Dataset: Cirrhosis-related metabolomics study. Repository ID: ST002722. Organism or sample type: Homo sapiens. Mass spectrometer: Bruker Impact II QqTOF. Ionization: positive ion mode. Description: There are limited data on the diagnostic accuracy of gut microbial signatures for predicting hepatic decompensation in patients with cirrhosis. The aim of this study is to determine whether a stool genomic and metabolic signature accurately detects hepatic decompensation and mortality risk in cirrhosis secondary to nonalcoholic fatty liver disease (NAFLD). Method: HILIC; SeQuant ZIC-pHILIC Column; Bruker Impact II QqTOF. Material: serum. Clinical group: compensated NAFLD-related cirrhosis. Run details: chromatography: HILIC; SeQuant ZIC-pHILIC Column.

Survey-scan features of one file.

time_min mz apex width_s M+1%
32.26 136.056 5.2e2 9 -
32.29 124.045 5.8e2 20 -
32.30 432.291 6.1e2 7 -
32.31 147.119 8.3e2 17 -
32.31 229.205 5.7e2 26 -
32.33 136.067 8.5e2 51 -
32.33 168.082 5.6e2 8 -
32.34 628.386 6.9e2 55 -
32.34 435.258 4.6e2 8 -
32.36 159.072 5.3e2 6 -
32.36 269.219 8.6e2 26 -
32.36 163.139 6.8e2 5 -
32.36 340.043 5.4e2 6 -
32.36 345.210 5.1e2 9 -
32.39 696.937 6.8e2 65 -
32.47 110.065 7.2e2 47 -
32.47 113.064 5.4e2 12 -
32.47 348.320 4.7e2 7 -
32.47 115.076 4.7e2 12 -
32.47 241.187 4.1e2 12 -
32.51 89.064 7.2e2 48 -
32.51 86.064 4.2e2 9 -
32.53 296.124 5.3e2 24 -
32.53 435.258 5.0e2 6 -
32.53 476.284 5.0e2 8 -
32.54 153.071 4.9e2 6 -
32.56 155.112 6.1e2 20 -
32.58 115.077 5.9e2 6 -
32.58 171.108 5.5e2 8 -
32.59 297.250 8.5e2 87 -
32.59 155.112 6.1e2 20 -
32.59 244.199 4.8e2 13 -
32.59 476.315 4.7e2 16 -
32.59 621.403 4.3e2 13 -
32.60 723.944 5.7e2 13 -
32.63 255.202 7.4e2 20 -
32.63 167.112 6.8e2 12 -
32.63 388.262 6.6e2 88 -
32.63 255.238 5.0e2 8 -
32.63 496.348 7.1e2 25 -
32.63 339.354 6.9e2 19 -
32.63 239.155 6.8e2 34 -
32.69 664.470 6.5e2 34 -
32.69 89.075 3.8e2 5 -
32.69 331.289 9.3e2 3 -
32.69 419.323 6.0e2 13 -
32.71 314.278 5.7e2 9 -
32.71 216.131 3.6e2 9 -
32.72 172.138 5.9e2 14 -
32.72 561.322 4.4e2 15 -
32.72 241.223 4.4e2 16 -
32.77 144.988 6.4e2 34 -
32.77 126.060 6.1e2 8 -
32.78 210.093 8.6e2 75 -
32.78 251.192 7.8e2 14 -
32.78 168.080 5.3e2 12 -
32.78 344.234 5.2e2 7 -
32.79 137.077 7.3e2 19 -
32.79 152.087 6.3e2 21 -
32.79 432.288 5.0e2 17 -
32.80 91.058 7.7e2 39 -
32.80 89.063 6.4e2 14 -
32.80 314.155 5.2e2 10 -
32.80 113.075 4.2e2 10 -
32.83 251.995 6.2e2 25 -
32.83 211.175 5.0e2 12 -
32.84 153.071 9.5e2 18 -
32.84 283.235 5.3e2 21 -
32.87 133.109 4.7e2 7 -
32.87 159.071 4.4e2 5 -
32.87 309.235 4.1e2 8 -
32.88 376.350 7.9e2 68 -
32.89 123.086 4.5e2 8 -
32.90 364.054 6.6e2 61 -
32.90 393.250 5.6e2 11 -
32.90 118.128 4.3e2 3 -
32.93 344.235 7.9e2 39 -
32.93 419.327 6.1e2 8 -
32.93 296.124 6.2e2 28 -
32.96 113.065 7.9e2 26 -
32.96 163.138 6.0e2 22 -
32.96 682.503 5.7e2 8 -
32.96 331.234 5.0e2 16 -
32.96 368.074 4.9e2 6 -
32.96 199.176 4.2e2 8 -
32.96 272.229 3.7e2 10 -
32.97 119.092 7.0e2 5 -
32.97 339.332 4.9e2 6 -
33.02 73.068 7.2e2 19 -
33.02 101.064 6.0e2 9 -
33.02 255.202 4.9e2 7 -
33.02 426.222 4.5e2 9 -
33.02 348.319 5.6e2 13 -
33.02 561.323 4.3e2 10 -
33.06 244.198 6.3e2 17 -
33.07 126.060 6.4e2 18 -
33.09 113.075 7.1e2 25 -
33.10 420.339 8.0e2 73 -
33.10 155.112 5.7e2 23 -
33.12 210.093 7.2e2 30 -
33.12 153.071 6.9e2 21 -
33.14 391.295 7.4e2 15 -
33.15 312.210 4.4e2 14 -
33.18 416.221 9.8e2 18 -
33.18 121.971 6.2e2 24 -
33.18 339.330 5.4e2 10 -
33.18 393.250 5.2e2 16 -
33.18 368.076 4.0e2 8 -
33.19 340.043 6.4e2 31 -
33.21 311.208 1.4e3 154 -
33.21 241.223 6.9e2 15 -
33.21 255.204 6.6e2 12 -
33.22 314.277 6.7e2 28 -
33.22 123.086 6.4e2 13 -
33.22 297.251 6.3e2 14 -
33.22 459.263 4.2e2 9 -
33.24 403.099 1.0e3 14 -
33.26 391.292 3.8e2 7 -
33.29 109.105 4.4e2 7 -
33.30 124.091 8.3e2 89 -
33.30 339.354 5.6e2 11 -
33.30 311.265 5.5e2 12 -
33.30 124.045 5.1e2 12 -
33.33 146.087 8.1e2 79 -
33.33 296.122 6.7e2 17 -
33.33 283.233 5.9e2 15 -
33.34 89.075 5.6e2 10 -
33.34 244.197 5.3e2 7 -
33.35 325.317 8.5e2 51 -
33.35 159.071 6.5e2 53 -
33.35 432.289 6.4e2 33 -
33.35 227.182 5.1e2 14 -
33.35 73.068 4.6e2 6 -
33.36 368.074 7.2e2 7 -
33.36 171.108 4.1e2 5 -
33.39 137.076 7.4e2 30 -
33.41 325.281 6.3e2 12 -
33.41 126.060 5.5e2 20 -
33.41 621.407 4.1e2 14 -
33.42 241.187 6.0e2 23 -
33.43 628.385 7.3e2 48 -
33.45 419.323 5.3e2 21 -
33.45 216.129 4.9e2 12 -
33.45 229.205 4.4e2 18 -
33.45 314.157 4.2e2 8 -
33.49 496.350 5.0e2 12 -
33.52 115.091 7.5e2 173 -
33.52 213.155 6.8e2 27 -
33.52 239.155 4.5e2 9 -
33.53 281.253 4.9e2 13 -
33.56 251.192 7.1e2 31 -
33.56 339.352 6.8e2 16 -
33.56 113.064 6.7e2 42 -
33.56 331.232 5.0e2 8 -
33.56 309.286 3.9e2 12 -
33.57 255.202 7.1e2 68 -
33.62 663.465 1.2e3 150 -
33.62 428.287 4.5e2 11 -
33.62 723.952 5.5e2 25 -
33.62 199.104 4.8e2 22 -
33.65 420.341 7.5e2 38 -
33.65 244.199 7.4e2 34 -
33.65 311.264 6.2e2 17 -
33.65 251.996 5.9e2 32 -
33.65 133.110 4.7e2 9 -
33.66 476.318 4.6e2 10 -
33.70 110.065 6.3e2 88 -
33.70 185.160 4.5e2 12 -
33.70 143.088 4.2e2 12 -
33.72 181.077 7.5e2 17 -
33.72 286.245 6.0e2 24 -
33.72 330.222 5.0e2 7 -
33.73 137.076 5.9e2 13 -
33.73 168.079 5.7e2 10 -
33.73 123.086 4.2e2 9 -
33.76 664.473 6.2e2 9 -
33.76 314.276 5.9e2 24 -
33.79 340.043 6.1e2 37 -
33.79 216.129 5.9e2 9 -
33.82 368.075 6.0e2 11 -
33.84 325.281 5.2e2 19 -
33.85 345.214 9.2e2 58 -
33.85 682.499 5.4e2 58 -
33.85 185.123 5.1e2 18 -
33.85 163.139 5.0e2 6 -
33.86 168.074 7.7e2 8 -
33.90 152.087 8.0e2 63 -
33.90 300.260 5.7e2 6 -
33.90 227.172 5.5e2 5 -
33.90 199.102 5.6e2 6 -
33.90 211.176 5.4e2 7 -
33.93 210.094 7.0e2 24 -
33.93 101.064 5.3e2 12 -
33.95 128.076 1.1e3 19 -
33.95 146.087 6.8e2 38 -
33.95 239.156 5.9e2 7 -
33.96 364.054 5.7e2 11 -
33.96 155.112 5.5e2 12 -
33.97 347.204 7.9e2 52 -
33.97 119.092 7.9e2 11 -
